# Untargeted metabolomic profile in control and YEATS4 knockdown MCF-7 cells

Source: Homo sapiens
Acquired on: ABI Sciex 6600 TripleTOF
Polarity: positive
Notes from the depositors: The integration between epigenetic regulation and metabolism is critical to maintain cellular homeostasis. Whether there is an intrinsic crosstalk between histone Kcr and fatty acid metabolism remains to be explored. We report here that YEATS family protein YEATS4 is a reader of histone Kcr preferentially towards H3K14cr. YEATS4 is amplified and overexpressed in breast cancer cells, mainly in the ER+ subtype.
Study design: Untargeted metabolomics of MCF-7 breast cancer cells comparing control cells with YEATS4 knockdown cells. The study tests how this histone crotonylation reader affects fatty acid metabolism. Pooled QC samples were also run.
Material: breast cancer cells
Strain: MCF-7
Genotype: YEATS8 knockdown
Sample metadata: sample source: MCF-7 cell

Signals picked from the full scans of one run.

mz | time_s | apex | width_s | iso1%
176.046 | 329 | 6.6e3 | 3 | -
171.082 | 329 | 6.1e3 | 3 | -
175.125 | 329 | 5.5e3 | 3 | -
156.081 | 329 | 4.3e3 | 3 | -
110.074 | 329 | 3.5e3 | 3 | -
335.108 | 330 | 1.5e4 | 4 | -
357.075 | 331 | 1.4e4 | 3 | -
409.070 | 331 | 1.2e4 | 2 | -
223.997 | 331 | 1.1e4 | 3 | -
373.993 | 331 | 1.1e4 | 3 | -
493.057 | 331 | 1.1e4 | 3 | -
575.068 | 331 | 5.8e3 | 6 | -
256.024 | 332 | 1.0e4 | 5 | -
274.920 | 332 | 9.2e3 | 3 | -
455.999 | 332 | 6.3e3 | 3 | -
279.986 | 332 | 4.5e3 | 3 | -
318.912 | 332 | 4.4e3 | 3 | -
518.003 | 332 | 4.2e3 | 3 | -
361.993 | 332 | 3.6e3 | 8 | -
620.013 | 332 | 3.2e3 | 7 | -
705.984 | 332 | 2.6e3 | 7 | -
410.054 | 333 | 1.3e4 | 6 | -
321.998 | 333 | 1.3e4 | 7 | -
486.012 | 333 | 1.2e4 | 7 | -
404.004 | 333 | 8.5e3 | 7 | -
216.029 | 333 | 4.5e3 | 7 | -
869.991 | 333 | 2.5e3 | 7 | -
846.032 | 333 | 2.3e3 | 3 | -
526.005 | 333 | 2.2e3 | 7 | -
125.025 | 333 | 1.6e4 | 5 | -
266.107 | 333 | 1.5e4 | 4 | -
462.049 | 333 | 1.4e4 | 6 | -
656.076 | 333 | 1.3e4 | 5 | -
738.081 | 333 | 9.0e3 | 5 | -
430.120 | 333 | 8.4e3 | 4 | -
809.478 | 333 | 7.0e3 | 5 | -
790.077 | 333 | 7.0e3 | 4 | 40
820.088 | 333 | 6.7e3 | 4 | -
873.946 | 333 | 5.6e3 | 6 | 61
597.535 | 333 | 5.3e3 | 4 | -
